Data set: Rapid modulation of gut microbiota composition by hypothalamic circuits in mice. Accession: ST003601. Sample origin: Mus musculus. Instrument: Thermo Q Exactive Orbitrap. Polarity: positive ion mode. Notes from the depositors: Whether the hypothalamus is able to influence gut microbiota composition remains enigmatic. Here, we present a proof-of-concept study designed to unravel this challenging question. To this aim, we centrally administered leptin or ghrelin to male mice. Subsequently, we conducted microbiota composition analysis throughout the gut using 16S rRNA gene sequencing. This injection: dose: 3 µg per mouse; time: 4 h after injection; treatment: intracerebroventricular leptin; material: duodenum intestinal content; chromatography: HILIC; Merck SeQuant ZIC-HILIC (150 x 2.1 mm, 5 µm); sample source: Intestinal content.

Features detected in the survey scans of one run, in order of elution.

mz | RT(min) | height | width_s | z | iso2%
200.997 | 23.92 | 9.4e4 | 45 | - | -
181.014 | 23.92 | 8.8e4 | 58 | - | -
243.002 | 23.92 | 8.7e4 | 61 | - | -
141.983 | 23.92 | 6.5e4 | 90 | - | -
203.971 | 23.92 | 5.9e4 | 61 | - | -
244.998 | 23.92 | 3.6e4 | 93 | - | -
217.979 | 23.92 | 3.3e4 | 68 | - | -
158.154 | 23.92 | 3.1e4 | 164 | - | -
226.165 | 23.92 | 2.7e4 | 138 | - | -
112.039 | 23.92 | 2.6e4 | 39 | - | -
104.071 | 23.97 | 1.2e6 | 52 | - | -
115.070 | 23.97 | 9.8e5 | 292 | - | -
74.060 | 23.97 | 8.3e5 | 228 | - | -
118.066 | 23.97 | 1.0e5 | 39 | - | -
162.076 | 23.97 | 9.6e4 | 51 | - | -
111.044 | 23.97 | 7.3e4 | 26 | - | -
180.087 | 23.97 | 2.9e4 | 51 | - | -
158.092 | 23.97 | 2.6e4 | 55 | - | -
183.113 | 23.97 | 2.6e4 | 29 | - | -
251.185 | 23.97 | 2.4e4 | 16 | - | -
195.993 | 24.03 | 4.1e4 | 180 | - | -
172.133 | 24.03 | 3.6e4 | 543 | - | -
131.533 | 24.03 | 2.7e4 | 23 | - | -
138.043 | 24.03 | 2.4e4 | 58 | - | -
83.081 | 24.08 | 9.6e4 | 32 | - | -
81.065 | 24.08 | 3.2e4 | 23 | - | -
129.105 | 24.08 | 2.7e4 | 42 | - | -
114.075 | 24.08 | 2.5e4 | 52 | - | -
88.076 | 24.24 | 7.9e5 | 19 | - | -
141.113 | 24.24 | 4.3e5 | 38 | - | -
114.062 | 24.24 | 1.6e5 | 80 | - | -
121.084 | 24.35 | 3.3e4 | 22 | - | -
126.103 | 24.35 | 3.1e4 | 84 | - | -
171.113 | 24.35 | 2.7e4 | 203 | - | -
295.226 | 24.35 | 2.7e4 | 132 | - | -
137.107 | 24.35 | 2.5e4 | 74 | - | -
83.063 | 24.40 | 3.0e5 | 48 | - | -
95.063 | 24.40 | 3.1e4 | 45 | - | -
132.003 | 24.51 | 3.0e4 | 42 | - | -
128.143 | 24.51 | 2.4e4 | 35 | - | -
